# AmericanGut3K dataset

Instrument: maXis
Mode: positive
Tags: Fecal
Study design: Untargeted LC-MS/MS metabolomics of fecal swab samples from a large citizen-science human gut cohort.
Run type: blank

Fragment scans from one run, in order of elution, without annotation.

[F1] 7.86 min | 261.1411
96.090	70
172.089	100
201.863	48
217.851	85

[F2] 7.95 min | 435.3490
98.985	100
116.998	14
146.096	6
176.989	4
184.891	5
213.005	5
228.996	6
247.021	5
370.275	6
385.858	6
426.825	9
433.297	5

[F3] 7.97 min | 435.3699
98.984	100
115.078	6
116.974	4
117.036	5
180.939	4
197.011	6
239.147	4
257.199	6
266.849	5
267.170	7
336.141	6
396.962	5
424.344	6
433.338	4

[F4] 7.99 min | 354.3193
76.028	12
77.005	13
99.063	15
111.064	8
113.076	11
117.085	11
131.087	31
147.082	15
148.087	8
313.294	45
331.301	100
332.304	42
349.314	13
354.316	43

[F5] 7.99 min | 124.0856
83.062	3
102.940	4
124.087	100

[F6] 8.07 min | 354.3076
99.061	9
113.077	15
121.068	9
131.090	12
139.079	10
147.080	12
207.022	9
260.945	9
295.292	11
314.875	9
331.302	100
332.320	12
338.338	10
349.310	19

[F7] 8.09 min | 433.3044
98.984	100
116.995	12
153.055	7
180.978	10
197.010	20
267.168	12
268.174	9
283.091	7
312.300	7
315.233	10
372.952	8
431.281	7
431.351	10
433.300	43

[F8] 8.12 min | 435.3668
98.985	100
113.125	7
127.145	6
153.057	5
154.988	8
156.989	6
164.992	8
198.992	6
210.986	7
247.237	5
248.015	8
416.210	7
433.241	5
433.310	7

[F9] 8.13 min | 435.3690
98.984	100
116.997	6
157.123	7
180.981	5
181.977	5
195.004	4
196.001	5
197.006	9
213.003	4
228.999	5
267.176	5
340.040	5
433.289	6
435.363	4

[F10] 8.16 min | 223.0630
81.071	44
132.959	30
133.966	33
135.116	42
163.039	41
177.963	100
189.021	71
205.058	30
207.023	50
210.006	33
211.770	42
212.031	52
212.759	36
223.066	76

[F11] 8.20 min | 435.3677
98.984	100
127.143	5
181.972	6
207.150	6
216.984	5
229.000	5
268.186	6
272.146	6
303.130	7
319.229	6
321.151	7
370.804	5
416.302	6
433.306	14

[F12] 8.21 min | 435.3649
98.985	100
99.081	6
116.993	16
174.883	8
201.868	11
214.982	6
228.998	5
242.287	7
247.020	10
266.988	5
267.160	6
283.271	5
321.141	7
433.301	20

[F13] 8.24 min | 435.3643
80.977	7
98.985	100
182.956	6
182.988	5
186.022	7
194.114	5
197.008	15
198.010	6
210.080	7
267.175	9
329.160	6
393.322	5
433.292	7
433.316	7

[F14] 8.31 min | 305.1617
131.088	11
142.012	13
199.173	7
202.906	10
236.927	7
251.773	9
303.125	8
305.157	100

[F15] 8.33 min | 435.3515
87.047	6
98.984	100
113.043	5
116.995	6
120.082	6
146.978	6
153.090	6
164.989	5
176.992	6
197.017	6
213.004	12
234.994	7
267.177	9
433.295	13

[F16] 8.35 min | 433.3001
98.986	100
99.114	9
169.103	7
184.120	8
197.011	9
197.975	11
213.008	15
263.150	7
267.173	7
281.103	6
339.140	9
375.267	11
431.255	7
433.295	20

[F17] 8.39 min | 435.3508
84.958	6
98.984	100
99.116	7
116.992	7
196.974	5
198.992	5
210.988	6
225.157	6
269.074	5
283.093	5
299.805	5
410.781	10
413.212	5
433.281	13

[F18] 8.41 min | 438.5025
87.047	8
98.988	37
100.984	8
195.105	7
217.987	10
252.901	8
268.301	7
316.097	8
376.761	7
392.711	8
407.912	10
423.383	7
435.363	9
438.507	100

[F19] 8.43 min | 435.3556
98.985	100
100.993	5
116.996	8
194.994	4
197.008	7
208.023	4
214.976	6
267.171	7
392.763	5
433.300	15

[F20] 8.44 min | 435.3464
80.975	4
98.985	100
213.008	4
351.183	5
433.300	20
435.349	7

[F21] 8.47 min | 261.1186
197.033	65
203.127	67
204.060	42
219.117	53
231.030	58
245.222	46
246.058	100

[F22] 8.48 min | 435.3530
98.985	100
116.995	16
194.996	5
213.003	9
267.162	7
268.172	5
410.451	4
433.305	6

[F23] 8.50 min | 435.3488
98.963	7
98.985	100
116.995	6
177.177	7
182.993	4
188.916	5
192.903	4
195.003	6
198.969	5
198.989	5
210.992	8
214.985	4
267.174	6
433.300	11

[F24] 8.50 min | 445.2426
87.041	7
127.031	10
257.949	7
272.017	7
322.853	9
387.714	7
399.227	8
401.171	9
411.778	11
419.285	10
443.182	8
443.286	21
443.344	16
445.239	100

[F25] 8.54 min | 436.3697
82.993	8
98.985	100
116.992	9
133.084	6
164.986	8
198.015	5
267.173	18
268.094	8
276.156	8
373.126	8
385.198	7
395.116	5
434.245	6
434.314	8

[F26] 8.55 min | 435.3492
98.986	100
116.996	5
197.016	8
210.990	4
213.005	5
227.202	7
267.168	9
433.303	24

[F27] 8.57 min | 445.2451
158.907	6
174.064	7
175.079	8
195.092	10
307.300	7
344.019	6
360.022	6
360.252	7
399.243	16
441.452	7
442.831	7
443.301	28
443.342	21
445.240	100

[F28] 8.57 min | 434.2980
98.985	100
179.001	7
180.991	4
197.011	16
229.011	4
230.006	5
285.186	5
364.239	5
431.224	4
434.298	5

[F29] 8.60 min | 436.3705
98.984	100
100.987	6
116.994	7
174.899	9
194.998	8
197.012	8
197.985	8
200.981	6
267.090	6
267.172	19
268.087	12
390.792	9
415.768	6
434.308	23

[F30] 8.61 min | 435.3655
98.984	100
116.994	12
164.982	4
180.981	5
198.989	8
213.008	5
214.991	8
219.173	5
245.138	5
263.994	4
265.078	5
267.089	7
305.215	7
433.297	34

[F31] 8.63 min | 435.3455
98.984	100
100.989	10
116.994	15
119.090	9
179.002	7
180.981	15
194.995	18
213.006	9
229.001	8
247.012	9
267.176	10
321.151	7
416.220	9
433.297	24

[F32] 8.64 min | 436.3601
85.108	8
98.984	100
180.979	5
200.007	5
208.867	5
211.991	5
213.005	6
267.179	5
269.035	12
356.751	5
375.755	5
379.253	5

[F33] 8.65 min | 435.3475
98.984	100
116.992	6
179.001	5
180.974	5
197.007	4
198.991	8
213.004	6
229.006	4
267.173	4
433.300	18

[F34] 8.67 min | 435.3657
98.985	100
190.903	5
194.994	6
198.992	8
213.008	10
277.176	5
283.080	5
370.186	4
433.304	14

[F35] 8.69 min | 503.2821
101.097	8
146.911	8
162.914	7
207.028	7
234.064	11
238.892	11
243.062	8
245.142	12
292.098	7
301.133	12
459.289	8
501.322	7
501.390	11
503.283	100

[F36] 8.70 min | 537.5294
115.055	9
144.881	8
175.134	10
264.266	10
281.053	8
281.295	15
282.281	100
283.283	49
284.299	13
299.305	23
355.070	12
472.116	8
505.346	8
517.941	10

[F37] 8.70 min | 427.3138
89.052	67
95.067	73
123.120	47
136.971	59
165.089	59
184.136	49
197.094	37
201.148	61
209.067	78
275.204	47
280.235	100
284.814	51
314.898	51
409.300	63

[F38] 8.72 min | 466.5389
133.070	65
159.086	41
195.993	48
225.071	46
225.915	65
242.287	95
243.175	44
297.100	69
299.066	100
339.267	44
372.216	48
401.164	48
423.741	59
452.363	50

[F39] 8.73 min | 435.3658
80.974	5
95.066	6
98.984	100
123.117	5
180.985	6
195.005	8
196.974	7
197.016	10
213.004	7
231.019	5
247.012	7
267.169	11
268.093	5
433.306	12

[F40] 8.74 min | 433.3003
98.984	100
116.994	13
194.998	9
197.014	5
210.994	5
229.000	4
413.318	4
431.308	4
433.299	17

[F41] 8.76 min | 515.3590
81.046	12
82.071	12
136.930	12
168.922	21
181.949	9
190.903	9
257.266	10
271.129	8
290.820	8
321.071	10
492.693	8
505.786	8
513.511	10
515.355	100

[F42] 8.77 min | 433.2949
80.966	5
98.985	100
116.998	5
179.000	8
180.980	5
197.011	8
213.014	7
267.172	5
415.283	4
431.355	10
433.299	31

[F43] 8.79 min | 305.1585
113.059	12
147.116	5
216.832	4
244.891	6
266.003	7
303.097	5
303.150	18
303.309	5
305.157	100

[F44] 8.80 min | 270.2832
85.097	9
123.077	7
130.076	9
196.149	7
198.064	9
240.912	8
245.954	6
270.281	100

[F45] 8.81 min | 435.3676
98.985	100
116.996	7
197.014	6
198.993	5
433.298	11

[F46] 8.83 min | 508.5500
140.145	54
151.110	67
165.092	96
204.076	52
284.280	62
321.815	67
328.770	56
332.844	56
341.353	58
373.053	65
423.766	100
437.741	60
441.367	77
506.296	67

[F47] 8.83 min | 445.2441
89.059	18
167.051	12
205.125	11
205.145	13
286.960	13
313.163	11
315.179	12
327.142	10
341.231	17
375.290	13
394.282	14
409.341	14
443.285	40
443.341	100

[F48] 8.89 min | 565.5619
117.094	11
167.135	9
281.290	15
282.278	71
283.280	13
299.303	36
300.314	10
309.328	14
310.311	100
311.314	22
312.314	12
327.341	24
562.339	18
565.564	84

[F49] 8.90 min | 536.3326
85.101	9
100.067	10
157.124	9
281.294	27
282.280	100
299.305	12
309.109	10
310.107	17
333.869	10
365.167	26
366.193	9
368.214	10
477.298	20
503.111	11

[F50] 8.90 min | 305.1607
95.059	57
202.899	51
206.841	57
209.074	100
223.916	85
227.128	64
263.070	53
289.181	92
303.066	36
303.116	30

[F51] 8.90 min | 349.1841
113.060	8
239.148	7
263.077	9
287.037	10
308.102	7
320.271	5
327.873	5
339.833	6
347.162	7
347.238	11
349.185	100

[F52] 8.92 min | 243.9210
85.103	7
88.076	5
132.095	5
174.900	6
197.020	8
220.102	4
220.918	10
221.059	8
226.189	6
238.868	6
239.916	6
242.283	100
243.917	4

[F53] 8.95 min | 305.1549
89.006	8
107.086	7
121.959	11
158.113	5
192.894	7
202.895	6
220.909	7
231.120	5
283.914	9
303.091	5
303.121	8
305.157	100

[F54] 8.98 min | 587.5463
82.944	3
87.047	5
129.047	3
139.038	3
185.115	3
224.047	3
254.990	3
419.130	3
423.099	3
474.691	4
541.369	3
558.014	8
586.043	3
587.549	100

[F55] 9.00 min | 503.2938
117.039	69
117.091	69
160.087	86
185.893	97
231.139	86
234.899	71
247.029	100
299.792	71
336.702	86
340.804	74
369.244	89
442.818	74
457.274	86
501.229	71

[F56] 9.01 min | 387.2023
169.104	9
219.130	6
283.148	7
316.988	6
325.340	11
338.200	6
339.348	21
362.760	9
367.343	6
369.244	8
385.254	40
385.290	22
385.337	9
387.197	100

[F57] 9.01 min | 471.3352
80.949	8
122.082	10
154.050	8
213.022	9
223.964	9
262.832	8
305.113	9
400.806	8
425.733	11
434.759	14
468.395	11
468.550	14
469.249	10
471.334	100

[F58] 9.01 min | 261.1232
148.015	68
175.067	45
184.887	53
243.053	47
244.085	100
249.897	89
259.091	71

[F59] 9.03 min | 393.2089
81.072	8
83.087	7
100.122	7
128.017	10
149.021	25
199.155	6
210.972	7
236.242	7
344.776	10
351.211	6
377.284	7
391.158	6
391.212	10
393.211	100

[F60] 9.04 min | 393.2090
89.058	4
166.046	5
168.049	8
183.113	7
259.007	5
299.022	7
319.829	7
323.256	6
347.743	8
353.208	4
353.265	4
374.295	6
391.130	5
393.210	100
